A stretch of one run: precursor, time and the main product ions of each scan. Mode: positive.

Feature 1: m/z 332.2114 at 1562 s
strong (>30%): 332.2119 270.2696 304.8642 260.8744 98.9845
medium (5-30%): 269.2665 303.8669 286.8536 259.8776 268.2632 271.2725 242.8637
weak (<5%): 258.8771 285.8550 176.9894 302.8658

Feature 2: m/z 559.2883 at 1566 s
strong (>30%): 559.2889 59.0499
medium (5-30%): 117.0911
weak (<5%): 439.3407 81.0705 57.0341 175.1334 85.0289

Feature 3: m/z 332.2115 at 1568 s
strong (>30%): 332.2118 270.2693 304.8641 260.8744
medium (5-30%): 98.9844 269.2662 303.8669 259.8773 286.8534 268.2629 271.2729 242.8632
weak (<5%): 258.8768 285.8553 302.8661 319.2095

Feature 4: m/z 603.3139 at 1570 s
strong (>30%): 603.3116
weak (<5%): 59.0498 483.3630 89.0598 424.7757 479.7633 396.4812 178.9383 84.9884

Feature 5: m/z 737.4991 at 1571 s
strong (>30%): 737.4993
weak (<5%): 645.7933 220.1579 469.7400 493.3024 110.1135 552.7186

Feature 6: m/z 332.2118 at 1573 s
strong (>30%): 332.2121 270.2696 304.8644 260.8745 98.9845
medium (5-30%): 269.2664 303.8671 286.8533 259.8776 268.2633 271.2725 242.8632
weak (<5%): 285.8563 258.8773 302.8656 319.2115 176.9885

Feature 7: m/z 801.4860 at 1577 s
strong (>30%): 190.1071 450.1367
medium (5-30%): 451.1409 172.0966

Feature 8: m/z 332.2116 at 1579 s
strong (>30%): 332.2121 270.2695 304.8643 260.8746 98.9845
medium (5-30%): 269.2662 303.8671 259.8775 286.8536 268.2635 271.2727 242.8643
weak (<5%): 258.8776 285.8561 176.9891 302.8656

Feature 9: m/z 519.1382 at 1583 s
strong (>30%): 299.0613 223.9470 167.0553
medium (5-30%): 279.9723 91.0579 225.9462 184.0732 344.9760 104.1070 224.9483 281.9718 500.4790 149.0444 459.2480 281.0515 280.9759 359.0266 447.2919 341.1447 338.8006 300.0633 364.7802 90.9769 225.0420 239.0926 362.7818
weak (<5%): 445.1614 336.8017

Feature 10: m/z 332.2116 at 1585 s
strong (>30%): 332.2122 270.2697 304.8643 260.8746 98.9845
medium (5-30%): 269.2664 303.8670 259.8771 286.8535 268.2630 271.2722
weak (<5%): 242.8640 258.8773 302.8655 176.9887 285.8558 180.8626

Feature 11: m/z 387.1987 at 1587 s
strong (>30%): 274.9526 287.1461 387.1963
medium (5-30%): 149.0231 256.9416 212.9524 263.0885 247.0949 59.0611 59.0499 57.0706
weak (<5%): 292.9644 223.0444 230.9633 60.0814 69.0705

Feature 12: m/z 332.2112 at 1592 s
strong (>30%): 332.2120 270.2696 304.8640 260.8743 98.9845
medium (5-30%): 269.2662 303.8671 286.8534 259.8774 268.2628 271.2725 242.8626
weak (<5%): 285.8571 258.8765 176.9884 302.8670

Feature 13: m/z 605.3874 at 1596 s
strong (>30%): 605.3883
medium (5-30%): 67.0358
weak (<5%): 67.0396 90.9772 444.4557 59.0495 180.9294 180.9495 55.0334

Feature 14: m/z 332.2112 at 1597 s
strong (>30%): 332.2122 270.2697 304.8643 260.8746 98.9845
medium (5-30%): 269.2666 303.8678 286.8537 259.8775 268.2630 319.2114 271.2723 242.8638
weak (<5%): 258.8774 285.8561 176.9888 302.8653

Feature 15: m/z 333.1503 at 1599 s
strong (>30%): 304.8642 260.8745 333.1510 98.9844 319.2112
medium (5-30%): 286.8537 242.8634 261.8756 305.8654 301.2010 331.1353 271.2720 176.9887 320.2138 164.9997 180.8634 100.9886
weak (<5%): 199.0048 91.0545 256.1310 203.0519 287.8562

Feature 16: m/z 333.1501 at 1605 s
strong (>30%): 304.8641 333.1507 260.8745 319.2111 98.9844
medium (5-30%): 286.8536 331.1344 301.2001 242.8634 305.8656 261.8756 271.2730 320.2129 164.9993 90.9479 176.9886 180.8628 199.0050 165.0358 256.1300 149.0045 223.0409 217.0670 283.1131 203.0512 91.0543 163.0201
weak (<5%): 100.9884

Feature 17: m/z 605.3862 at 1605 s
strong (>30%): 605.3898
weak (<5%): 89.0599 525.2789 317.1785 510.6592 137.1499 433.3300 278.3446 313.3096 129.0527 69.0345

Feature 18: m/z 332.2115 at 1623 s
strong (>30%): 332.2118 270.2694 304.8642 260.8743 98.9844
medium (5-30%): 269.2665 303.8668 286.8536 259.8770 319.2113 268.2628 271.2722
weak (<5%): 258.8772 242.8631 285.8550 302.8665

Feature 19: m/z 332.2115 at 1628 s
strong (>30%): 332.2120 270.2695 304.8644
medium (5-30%): 260.8746 98.9845 269.2665 303.8672 259.8776 286.8539 268.2629 271.2721 319.2110
weak (<5%): 242.8640 258.8766 176.9890 67.0246 302.8659 285.8547

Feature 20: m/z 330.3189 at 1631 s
strong (>30%): 268.2630 269.2663
medium (5-30%): 98.9845 302.8665
weak (<5%): 258.8766

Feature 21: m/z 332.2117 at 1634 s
strong (>30%): 332.2121 270.2697 98.9845 304.8643
medium (5-30%): 260.8746 269.2664 303.8674 286.8539 259.8774 268.2635 271.2723
weak (<5%): 176.9892 319.2111 242.8633 285.8552 258.8772

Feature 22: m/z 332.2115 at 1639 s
strong (>30%): 332.2119 270.2695 304.8642 260.8745 98.9844
medium (5-30%): 269.2664 303.8671 259.8772 286.8539 268.2632 271.2722
weak (<5%): 242.8644 319.2110 258.8770 285.8558 302.8662 176.9886

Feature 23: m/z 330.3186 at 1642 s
strong (>30%): 268.2631 269.2664
medium (5-30%): 98.9845 302.8666 258.8768

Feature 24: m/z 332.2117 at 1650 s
strong (>30%): 332.2117 270.2694 304.8640 260.8743 98.9844
medium (5-30%): 269.2661 303.8666 286.8534 259.8773 268.2631 271.2720 242.8633
weak (<5%): 285.8565 258.8770 319.2119 302.8665

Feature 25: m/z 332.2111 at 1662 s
strong (>30%): 332.2118 270.2694 304.8643 260.8743 98.9844
medium (5-30%): 269.2664 303.8665 286.8533 259.8772 268.2632 271.2728
weak (<5%): 242.8638 285.8564 258.8760 302.8668 176.9885

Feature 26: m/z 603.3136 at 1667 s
strong (>30%): 603.3121
medium (5-30%): 66.9893
weak (<5%): 483.3635 104.1073 292.8841

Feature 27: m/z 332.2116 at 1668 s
strong (>30%): 332.2119 270.2694 304.8642 260.8744
medium (5-30%): 98.9844 269.2664 303.8670 286.8536 259.8772 268.2629 271.2728 258.8769
weak (<5%): 242.8632 285.8552 302.8668

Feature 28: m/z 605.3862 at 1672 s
strong (>30%): 605.3879
weak (<5%): 104.1072 85.1017 433.2699 217.8752 573.7372 262.0431 485.9646 50.0058

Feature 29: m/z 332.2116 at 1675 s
strong (>30%): 332.2119 270.2695 304.8642 98.9845 260.8745
medium (5-30%): 269.2664 303.8669 286.8534 259.8775 268.2626 271.2727
weak (<5%): 242.8641 285.8569 258.8766 302.8658

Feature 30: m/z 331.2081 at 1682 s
strong (>30%): 269.2664 331.2085 98.9845
medium (5-30%): 302.8668 258.8767 268.2631 270.2696 284.8559

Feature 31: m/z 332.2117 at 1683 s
strong (>30%): 332.2120 270.2694 304.8641 260.8744
medium (5-30%): 98.9845 269.2664 303.8670 259.8773 286.8533 271.2725 268.2624
weak (<5%): 242.8637 258.8772 285.8563 302.8665

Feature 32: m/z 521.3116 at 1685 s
strong (>30%): 441.3539
medium (5-30%): 184.0731 104.1072 442.3575 441.2560 299.0614
weak (<5%): 366.7769

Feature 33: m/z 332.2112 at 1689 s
strong (>30%): 332.2118 270.2693 304.8640 260.8742 98.9844
medium (5-30%): 269.2663 303.8672 259.8771 286.8535 268.2629 271.2719
weak (<5%): 242.8638 258.8770 66.9072 285.8558

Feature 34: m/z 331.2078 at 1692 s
strong (>30%): 269.2663 331.2084
medium (5-30%): 98.9845 302.8661 258.8768 268.2629 270.2693 284.8553

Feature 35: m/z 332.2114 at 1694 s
strong (>30%): 332.2121 270.2694 304.8641 260.8744
medium (5-30%): 98.9844 269.2664 303.8671 259.8771 286.8534 268.2631 271.2726 242.8631
weak (<5%): 285.8559 258.8770 302.8664 57.0706 180.8639

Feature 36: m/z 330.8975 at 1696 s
strong (>30%): 269.2665
medium (5-30%): 98.9845 268.2631 302.8666 258.8769 270.2696

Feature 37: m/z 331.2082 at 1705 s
strong (>30%): 269.2663 331.2084
medium (5-30%): 98.9844 302.8665 258.8768 270.2693 268.2630 284.8556

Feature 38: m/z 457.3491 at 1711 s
strong (>30%): 457.3489
medium (5-30%): 129.0520
weak (<5%): 59.0498 89.0601 90.9769

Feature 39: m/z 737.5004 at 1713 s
strong (>30%): 737.5012
weak (<5%): 90.9772 686.7325 123.1516 130.0343 148.1270 150.0987 137.9264 162.0273

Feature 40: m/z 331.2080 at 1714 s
strong (>30%): 269.2663 331.2084 98.9845
medium (5-30%): 302.8665 258.8768 268.2631 270.2696 284.8563

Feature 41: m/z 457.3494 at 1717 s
strong (>30%): 457.3489
weak (<5%): 129.0521 59.0497 89.0601

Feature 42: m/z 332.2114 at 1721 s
strong (>30%): 332.2119 270.2693 304.8640 260.8744
medium (5-30%): 98.9844 269.2664 303.8669 286.8535 259.8771 268.2630 271.2724
weak (<5%): 242.8636 258.8767 285.8563 302.8671

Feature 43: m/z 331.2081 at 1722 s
strong (>30%): 269.2663 331.2083
medium (5-30%): 98.9844 302.8663 258.8767 268.2630 270.2694 284.8556

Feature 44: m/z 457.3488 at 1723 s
strong (>30%): 457.3489
medium (5-30%): 129.0521
weak (<5%): 59.0499 89.0602

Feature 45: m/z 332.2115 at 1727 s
strong (>30%): 332.2119 270.2695 304.8641 260.8744
medium (5-30%): 98.9845 269.2664 303.8669 286.8535 259.8774 268.2628 271.2723
weak (<5%): 242.8634 258.8771 285.8566 176.9892 302.8679

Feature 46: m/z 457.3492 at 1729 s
strong (>30%): 457.3484
medium (5-30%): 129.0522
weak (<5%): 59.0499 89.0598 90.9768 315.1542 184.0723 362.7788 117.0908

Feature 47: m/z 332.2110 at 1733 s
strong (>30%): 332.2119 270.2694 304.8642 260.8744 98.9845
medium (5-30%): 269.2663 303.8669 259.8770 286.8534 268.2628 271.2719
weak (<5%): 242.8624 258.8772 285.8565 176.9891

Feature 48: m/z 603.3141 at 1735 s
strong (>30%): 603.3116
medium (5-30%): 325.2699 371.1733 373.1725
weak (<5%): 374.1736 483.3662 89.0597 134.1771 471.1830 350.1062 538.0554 465.2296 207.1980

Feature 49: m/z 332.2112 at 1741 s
strong (>30%): 332.2120 270.2695 304.8643 260.8744
medium (5-30%): 98.9844 269.2663 303.8672 286.8537 259.8774 268.2631 271.2725
weak (<5%): 242.8639 285.8555 258.8776 176.9893

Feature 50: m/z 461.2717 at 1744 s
strong (>30%): 461.2697
weak (<5%): 389.2485 359.0273 371.2384 381.1965 287.1449 90.9764 367.2176 89.0601 345.1861 313.1965 337.8042 220.9675 263.0536 91.0578 153.8861 57.9387

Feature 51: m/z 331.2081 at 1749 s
strong (>30%): 269.2664 331.2084
medium (5-30%): 98.9845 302.8665 258.8768 268.2630 270.2695
weak (<5%): 284.8557

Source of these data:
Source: Bathymodiolus brooksi
Acquired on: Q Exactive
Preparation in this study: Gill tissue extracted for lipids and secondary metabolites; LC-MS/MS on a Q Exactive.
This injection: material: gill tissue
Data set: Bathymodiolus comp
